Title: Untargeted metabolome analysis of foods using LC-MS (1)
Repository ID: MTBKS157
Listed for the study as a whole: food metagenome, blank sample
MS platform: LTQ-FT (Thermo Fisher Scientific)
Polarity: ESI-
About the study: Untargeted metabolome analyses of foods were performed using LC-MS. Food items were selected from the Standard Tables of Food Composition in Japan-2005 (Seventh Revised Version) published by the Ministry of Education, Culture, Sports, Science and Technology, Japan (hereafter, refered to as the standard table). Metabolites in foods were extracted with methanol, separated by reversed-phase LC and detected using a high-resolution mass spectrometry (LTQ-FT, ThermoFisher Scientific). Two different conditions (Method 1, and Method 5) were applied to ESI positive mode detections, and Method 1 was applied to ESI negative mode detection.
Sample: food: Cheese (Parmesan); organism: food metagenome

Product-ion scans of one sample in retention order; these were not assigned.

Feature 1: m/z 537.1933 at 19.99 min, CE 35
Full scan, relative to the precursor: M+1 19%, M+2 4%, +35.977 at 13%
++++ [>50%]:
436.2081
++ [4-15%]:
219.9808 344.9412 418.2279
+ [<4%]:
226.0632 376.3356

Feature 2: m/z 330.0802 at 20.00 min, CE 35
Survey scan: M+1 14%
++++ [>50%]:
190.0126
+++ [15-50%]:
116.9080 286.1433
++ [4-15%]:
146.0187 240.1151 268.0737 312.1085
+ [<4%]:
218.1864 229.1525

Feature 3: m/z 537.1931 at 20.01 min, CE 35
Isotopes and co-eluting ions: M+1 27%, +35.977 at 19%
++++ [>50%]:
436.2014
++ [4-15%]:
344.9460 376.2920
+ [<4%]:
219.9839 226.1446 346.1537 418.1429

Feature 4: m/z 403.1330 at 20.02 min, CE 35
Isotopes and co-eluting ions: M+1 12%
++++ [>50%]:
190.0110 359.1297
+++ [15-50%]:
145.9539
++ [4-15%]:
272.1194 302.1830 315.0893 341.1550 385.1364
+ [<4%]:
312.0276 313.0897

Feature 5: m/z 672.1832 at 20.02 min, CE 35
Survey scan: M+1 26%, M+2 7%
++++ [>50%]:
481.0636 627.8314 636.0785
+++ [15-50%]:
503.2681 545.9755 576.5696 583.7225 654.2824
++ [4-15%]:
219.1994 336.0956 377.3922 394.1251 401.0500 402.3773 453.0968 457.7069 469.3881 498.4434 511.2599 541.0288 567.2504 653.0546

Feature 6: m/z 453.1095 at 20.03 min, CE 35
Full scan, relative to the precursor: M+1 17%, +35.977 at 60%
++++ [>50%]:
409.1380
++ [4-15%]:
352.1166 363.1163 391.2193 435.2103
+ [<4%]:
190.0834 240.1430

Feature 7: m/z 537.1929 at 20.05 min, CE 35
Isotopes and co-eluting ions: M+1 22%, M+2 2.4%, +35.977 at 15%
++++ [>50%]:
436.1913
++ [4-15%]:
345.0142 418.1551
+ [<4%]:
219.9379 226.1257 376.2592 519.0372

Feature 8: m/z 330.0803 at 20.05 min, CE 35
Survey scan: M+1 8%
++++ [>50%]:
189.9767
+++ [15-50%]:
117.0025 286.0474
++ [4-15%]:
146.0486 240.1736 268.0175 312.1603
+ [<4%]:
228.9669

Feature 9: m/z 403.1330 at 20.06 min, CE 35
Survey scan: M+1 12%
++++ [>50%]:
189.9973 359.1334
+++ [15-50%]:
146.0283
++ [4-15%]:
271.9883 302.1465 313.1985 315.2372 341.1592 385.1176
+ [<4%]:
211.9677

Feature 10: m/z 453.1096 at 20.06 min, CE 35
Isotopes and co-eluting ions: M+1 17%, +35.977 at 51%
++++ [>50%]:
409.1541
++ [4-15%]:
352.1551 391.1499 435.1917
+ [<4%]:
190.1046 240.0951 363.1200

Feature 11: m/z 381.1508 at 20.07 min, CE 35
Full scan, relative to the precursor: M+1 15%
++++ [>50%]:
190.0213 363.0930
+++ [15-50%]:
173.0738 218.1796 263.0869 291.1810 337.0498 345.2224
++ [4-15%]:
116.9566 131.1225 146.0124 219.0110 240.0274 240.9174 262.1194 267.1491 290.1228 312.9626 323.1928 334.9866 339.3719 364.1440

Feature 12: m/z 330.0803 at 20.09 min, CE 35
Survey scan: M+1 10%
++++ [>50%]:
190.0913
+++ [15-50%]:
117.0018 286.1523
++ [4-15%]:
146.0498 240.0538 268.0625 312.1163
+ [<4%]:
218.0850 229.0488

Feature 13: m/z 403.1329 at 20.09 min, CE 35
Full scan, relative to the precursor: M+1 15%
++++ [>50%]:
190.1016 359.1182
+++ [15-50%]:
145.9693 272.0882 341.1378 385.1021
++ [4-15%]:
301.9860 312.0628 312.9933 315.3238
+ [<4%]:
360.0802 367.0003 373.2057

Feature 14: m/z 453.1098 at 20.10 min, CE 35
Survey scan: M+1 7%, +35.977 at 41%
++++ [>50%]:
409.2196
++ [4-15%]:
190.1664 352.1029 391.1414 435.2573
+ [<4%]:
240.1324 318.9982 363.0208 416.9502

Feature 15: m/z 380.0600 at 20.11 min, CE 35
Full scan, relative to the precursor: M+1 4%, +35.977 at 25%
++++ [>50%]:
362.1328
+++ [15-50%]:
116.8862 218.1592 240.1486 262.0200 290.1818
++ [4-15%]:
251.0957 308.0425 336.3604 344.0887
+ [<4%]:
128.0542 260.2197

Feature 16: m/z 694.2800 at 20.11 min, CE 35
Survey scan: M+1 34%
++++ [>50%]:
288.1707
+++ [15-50%]:
503.2630
+ [<4%]:
520.2028 658.1901

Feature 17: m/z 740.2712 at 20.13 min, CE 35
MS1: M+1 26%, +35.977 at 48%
++++ [>50%]:
639.3577
++ [4-15%]:
579.3648 621.1884

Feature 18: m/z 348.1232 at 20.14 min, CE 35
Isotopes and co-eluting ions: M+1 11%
++++ [>50%]:
219.0855 241.0438
+++ [15-50%]:
127.8752
++ [4-15%]:
146.1302 289.9495 304.1470 312.1845 330.2023
+ [<4%]:
171.0854 196.9780 288.0341 310.1803

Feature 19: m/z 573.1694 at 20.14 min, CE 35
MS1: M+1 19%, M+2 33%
++++ [>50%]:
537.1104
++ [4-15%]:
382.1652 535.0572
+ [<4%]:
433.3636 441.3206 446.3298 465.3428 514.9503

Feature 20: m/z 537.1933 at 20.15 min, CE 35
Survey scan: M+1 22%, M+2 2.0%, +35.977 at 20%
++++ [>50%]:
436.1790 437.1783
++ [4-15%]:
219.9915 344.9425
+ [<4%]:
226.0771 345.8929 376.3061 418.0647 419.1947 502.1343

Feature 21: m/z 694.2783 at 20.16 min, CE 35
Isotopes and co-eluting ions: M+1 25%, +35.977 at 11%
++++ [>50%]:
288.1945
++ [4-15%]:
502.9568 647.9904 658.0630
+ [<4%]:
270.2348 519.7065 553.2043 562.3090 576.1456 620.2728 633.9297 635.8610 657.4387

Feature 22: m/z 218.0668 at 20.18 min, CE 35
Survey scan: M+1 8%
++++ [>50%]:
127.9300 200.0172
++ [4-15%]:
88.9561 160.0831 174.1732
+ [<4%]:
146.0626

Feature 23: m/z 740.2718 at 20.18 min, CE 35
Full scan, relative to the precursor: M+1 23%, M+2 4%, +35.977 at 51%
++++ [>50%]:
639.2760
++ [4-15%]:
579.3359 621.3236

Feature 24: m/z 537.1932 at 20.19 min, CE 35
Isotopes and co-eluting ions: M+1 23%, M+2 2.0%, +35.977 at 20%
++++ [>50%]:
436.1851 437.2026
++ [4-15%]:
344.9708 346.0060 376.2733 377.3660 448.0956 492.0734 502.2950 520.2853
+ [<4%]:
219.8409 245.2063 418.2333 420.0321 500.0989 519.1288

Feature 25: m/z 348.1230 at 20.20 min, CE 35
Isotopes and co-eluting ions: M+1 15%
++++ [>50%]:
219.0859 241.0894
+++ [15-50%]:
127.9409
++ [4-15%]:
146.0491 171.0166 304.3029 312.0579 330.0358
+ [<4%]:
197.0431 288.0773 290.1235

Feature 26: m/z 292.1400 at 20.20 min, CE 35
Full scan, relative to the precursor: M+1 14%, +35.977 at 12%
++++ [>50%]:
244.1122
+++ [15-50%]:
202.1118 232.1571 274.1217
++ [4-15%]:
100.9803 130.0742 161.0524 214.1204 218.1158 242.1171 248.0587 256.1501
+ [<4%]:
172.0802 247.1790 272.1693

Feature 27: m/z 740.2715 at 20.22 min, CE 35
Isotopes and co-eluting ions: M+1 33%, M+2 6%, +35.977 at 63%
++++ [>50%]:
639.2361
++ [4-15%]:
579.3855 621.3388

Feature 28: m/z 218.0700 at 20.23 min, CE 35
++++ [>50%]:
127.9444 199.9877
++ [4-15%]:
88.8823 160.0606 174.0605
+ [<4%]:
146.0446

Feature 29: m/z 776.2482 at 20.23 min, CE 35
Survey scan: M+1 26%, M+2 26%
++++ [>50%]:
740.2255
++ [4-15%]:
482.9205 638.8604 660.1072 697.8884 716.4742 730.4720
+ [<4%]:
461.0903 596.4616 614.8375 646.8953 739.5894

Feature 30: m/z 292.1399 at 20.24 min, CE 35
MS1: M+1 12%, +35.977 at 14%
++++ [>50%]:
244.1403
+++ [15-50%]:
202.0671 274.1140
++ [4-15%]:
100.9304 130.1344 161.0969 172.1987 214.1678 232.1300 242.2042 248.1145 272.1390
+ [<4%]:
246.9321

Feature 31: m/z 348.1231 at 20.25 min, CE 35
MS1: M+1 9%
++++ [>50%]:
219.1215 241.0492
+++ [15-50%]:
127.9941
++ [4-15%]:
145.9888 171.1159 304.2204 312.0336 330.0759
+ [<4%]:
196.8598 236.1585 289.9587

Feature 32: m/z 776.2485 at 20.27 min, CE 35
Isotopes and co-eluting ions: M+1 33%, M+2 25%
++++ [>50%]:
740.2624
++ [4-15%]:
422.1305 435.1249 730.4931 757.3543 758.4678
+ [<4%]:
494.8053 561.7982 614.2372 731.0977 738.2584

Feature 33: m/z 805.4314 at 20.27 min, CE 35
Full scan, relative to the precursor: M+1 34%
++++ [>50%]:
281.2576 540.4481 787.4384
+++ [15-50%]:
394.2426 405.2709 409.3170 412.3041 449.2541 523.4501 660.2575 761.7428 788.4725
++ [4-15%]:
246.1457 263.7884 391.3906 479.3192 602.5164 659.3070 676.5124 677.5543 743.6620 760.6990

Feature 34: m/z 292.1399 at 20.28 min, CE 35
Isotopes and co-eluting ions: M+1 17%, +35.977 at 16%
++++ [>50%]:
244.1395
+++ [15-50%]:
202.0807 232.0204
++ [4-15%]:
100.8634 130.1101 161.0070 172.0073 214.1650 242.1475 248.0275 274.1266
+ [<4%]:
204.1708 217.8978 219.9313 247.0663 256.1802 272.1309

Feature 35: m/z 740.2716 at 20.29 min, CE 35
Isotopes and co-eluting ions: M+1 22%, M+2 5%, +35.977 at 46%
++++ [>50%]:
640.3771
+++ [15-50%]:
639.3109
++ [4-15%]:
580.3953 622.2884
+ [<4%]:
579.4033

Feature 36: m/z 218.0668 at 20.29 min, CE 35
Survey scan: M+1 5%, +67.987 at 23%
++++ [>50%]:
127.9408 200.0241
+++ [15-50%]:
159.9919
++ [4-15%]:
88.9503 174.0853
+ [<4%]:
146.0245

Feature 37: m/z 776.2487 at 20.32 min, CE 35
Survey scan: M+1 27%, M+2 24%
++++ [>50%]:
740.2365
++ [4-15%]:
576.0842 602.2339 645.0590 647.3373 678.5983 738.2543
+ [<4%]:
353.1104 587.2596 643.8925 660.4222

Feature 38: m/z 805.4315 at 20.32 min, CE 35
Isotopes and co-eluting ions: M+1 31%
++++ [>50%]:
281.2631 540.4631 787.4329
+++ [15-50%]:
405.3069 409.4001 412.3452 449.2750 523.3256 677.4651 788.5137
++ [4-15%]:
236.2407 246.2118 263.2884 355.2177 394.3853 406.3859 466.4659 522.3935 659.4456 660.5477 743.7197 744.5900

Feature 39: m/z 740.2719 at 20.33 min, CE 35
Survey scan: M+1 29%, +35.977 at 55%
++++ [>50%]:
640.2807
+++ [15-50%]:
639.2486
++ [4-15%]:
579.3002 580.2969 622.2989
+ [<4%]:
621.4882

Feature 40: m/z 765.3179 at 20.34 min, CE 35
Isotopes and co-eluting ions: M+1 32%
++++ [>50%]:
538.2693 667.5050
+++ [15-50%]:
226.1497 340.1959
++ [4-15%]:
322.2218 428.3011 440.3643 508.1813 747.5220
+ [<4%]:
311.2872 520.2438 617.9948 649.4268 729.2322 748.3958

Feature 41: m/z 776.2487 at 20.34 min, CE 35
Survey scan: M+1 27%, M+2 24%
++++ [>50%]:
740.2852
+++ [15-50%]:
330.1108 537.3435 646.5026
++ [4-15%]:
240.1653 345.2324 360.0577 362.2518 508.4751 616.3277 660.0411 663.4798 669.8751 676.2993 702.3630 710.1422 741.3474 742.2536
+ [<4%]:
493.3290 627.5742 670.8168 677.4736

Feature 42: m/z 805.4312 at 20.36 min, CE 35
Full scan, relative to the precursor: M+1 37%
++++ [>50%]:
281.1906 787.5229
+++ [15-50%]:
405.2880 409.2994 412.2341 449.3141 523.3868 540.3513 677.4295 788.6009
++ [4-15%]:
263.2324 264.1713 266.2684 461.4101 479.0499 562.2789 598.5313 602.3878 660.6735 743.4203 761.5674 769.4067

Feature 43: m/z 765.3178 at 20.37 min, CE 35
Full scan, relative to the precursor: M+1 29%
++++ [>50%]:
538.2776 667.4492
+++ [15-50%]:
226.1598 340.3177
++ [4-15%]:
322.3026 428.3717 440.4015 508.2933
+ [<4%]:
256.1344 636.1448

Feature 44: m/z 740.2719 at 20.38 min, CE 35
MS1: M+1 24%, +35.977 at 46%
++++ [>50%]:
640.2803
+++ [15-50%]:
639.2589
++ [4-15%]:
579.2972 580.2484 622.3742 723.1995
+ [<4%]:
621.3314

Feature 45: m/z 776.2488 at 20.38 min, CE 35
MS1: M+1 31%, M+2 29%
++++ [>50%]:
740.3219 742.3804
+++ [15-50%]:
704.2336
++ [4-15%]:
239.9835 478.5776 583.5211 616.8958 625.9861 662.9587 693.0462 710.0457 720.2711 732.1705 735.1618 760.1914 761.1498
+ [<4%]:
395.2681 456.1070 680.7111

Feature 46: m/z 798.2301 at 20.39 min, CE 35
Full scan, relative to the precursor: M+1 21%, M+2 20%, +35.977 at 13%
++++ [>50%]:
697.2335
+++ [15-50%]:
601.2859 639.3491 740.3111
++ [4-15%]:
637.2536 683.8654

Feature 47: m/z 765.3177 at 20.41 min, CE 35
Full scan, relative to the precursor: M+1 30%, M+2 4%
++++ [>50%]:
538.2842 667.3420
+++ [15-50%]:
340.2872 508.3866
++ [4-15%]:
226.1847 322.2669 428.3459 440.3286
+ [<4%]:
256.2315 520.1867

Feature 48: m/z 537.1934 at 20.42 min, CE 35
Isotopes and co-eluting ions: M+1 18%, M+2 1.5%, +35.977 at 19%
++++ [>50%]:
436.1705
++ [4-15%]:
344.9214 418.2662
+ [<4%]:
220.0205 376.2908 501.1975

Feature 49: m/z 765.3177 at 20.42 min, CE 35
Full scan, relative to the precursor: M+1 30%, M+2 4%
++++ [>50%]:
538.2910 667.4121 668.4390
+++ [15-50%]:
226.0707 340.2286 539.2727
++ [4-15%]:
322.3291 323.3160 341.3211 428.3719 429.4066 440.3039 441.3737 508.2731 509.4874
+ [<4%]:
256.0412 520.4278 650.6302 747.4716 748.5398

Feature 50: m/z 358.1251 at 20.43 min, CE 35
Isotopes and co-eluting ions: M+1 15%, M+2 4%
++++ [>50%]:
314.1346 340.1269
+++ [15-50%]:
127.9433 185.0172 211.0343 229.0677
++ [4-15%]:
145.1089 236.1867 240.1364 280.0452 296.2463 322.1365
+ [<4%]:
218.1764 294.1469 300.1454 312.1458

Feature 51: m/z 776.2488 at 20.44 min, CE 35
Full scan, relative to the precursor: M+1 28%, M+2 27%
++++ [>50%]:
740.3423 742.1034
+++ [15-50%]:
456.4467 561.1797 626.0218 716.2913 729.9464 760.4792
++ [4-15%]:
329.8862 398.1247 590.7788 595.1578 631.6531 646.4871 652.9877 688.0582 710.1063 720.0114 759.6115
+ [<4%]:
630.5323 731.7917

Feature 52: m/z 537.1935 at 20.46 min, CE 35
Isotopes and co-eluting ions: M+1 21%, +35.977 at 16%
++++ [>50%]:
436.1546
++ [4-15%]:
345.0119
+ [<4%]:
219.9701 376.2493 418.1213

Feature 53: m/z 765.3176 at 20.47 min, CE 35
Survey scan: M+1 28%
++++ [>50%]:
538.3032 667.3988 668.4898
+++ [15-50%]:
226.1160 340.1586 428.4201 539.3143
++ [4-15%]:
322.2448 341.2750 440.2774 441.3534 508.3371 748.2640
+ [<4%]:
227.2575 256.2018 509.3744 520.3511 618.4201

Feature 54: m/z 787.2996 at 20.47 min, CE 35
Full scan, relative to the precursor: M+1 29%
++++ [>50%]:
658.3777 667.4180
+++ [15-50%]:
431.2761 462.3552 538.3878 560.2204 689.2758
++ [4-15%]:
248.0573 333.2459 440.3613 478.2204 541.4736 559.2523 671.3389
+ [<4%]:
311.2499 428.3187 508.3564 520.4775 542.1791 640.2437 641.4182 777.6655

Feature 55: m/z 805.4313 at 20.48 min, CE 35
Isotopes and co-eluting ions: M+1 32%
++++ [>50%]:
281.1921 787.4598 788.4660
+++ [15-50%]:
263.2289 405.2795 409.4188 412.3625 449.2388 523.4207 540.3810 541.4365 677.4336
++ [4-15%]:
264.2340 282.2657 394.3608 410.4496 450.2360 524.4482 660.4966 743.8749 744.6317 789.4609

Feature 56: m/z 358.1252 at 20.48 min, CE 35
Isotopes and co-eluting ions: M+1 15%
++++ [>50%]:
314.2473 340.1102
+++ [15-50%]:
128.0280 211.1175 229.1741
++ [4-15%]:
145.0873 185.0831 236.2316 280.1301 296.1895
+ [<4%]:
240.1679 294.2220 322.1327

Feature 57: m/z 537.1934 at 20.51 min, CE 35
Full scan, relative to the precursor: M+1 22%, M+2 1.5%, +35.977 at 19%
++++ [>50%]:
436.1703
++ [4-15%]:
219.9420 345.1172 418.2435
+ [<4%]:
226.1060 446.9682 501.1848

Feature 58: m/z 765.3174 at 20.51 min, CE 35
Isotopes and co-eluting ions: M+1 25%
++++ [>50%]:
538.2741 667.3832
+++ [15-50%]:
340.2578 428.3493 508.3228 539.3759 668.4564
++ [4-15%]:
226.1156 322.2200 341.2635 440.2731 441.3770 509.3793 520.4062
+ [<4%]:
256.2169 323.3086 429.4217 618.2855 636.1625 748.3982

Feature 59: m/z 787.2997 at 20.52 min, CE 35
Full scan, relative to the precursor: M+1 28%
++++ [>50%]:
658.2922 667.4796
+++ [15-50%]:
431.2462 462.2981 538.3416 560.3548 689.3000
++ [4-15%]:
247.8818 333.2511 440.3657 671.3546 769.3693
+ [<4%]:
428.3223 529.3127 541.3076 559.7084 641.3636 659.4339 740.7055

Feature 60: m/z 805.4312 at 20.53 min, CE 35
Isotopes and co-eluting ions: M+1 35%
++++ [>50%]:
281.3030 787.4565
+++ [15-50%]:
405.2986 409.4734 412.4174 449.2336 523.2845 540.4490 788.6186
++ [4-15%]:
263.2402 264.1844 282.3192 450.3098 524.4644 541.4603 659.5428 660.4739 677.0457 677.6491 678.4871 744.5527 761.4828
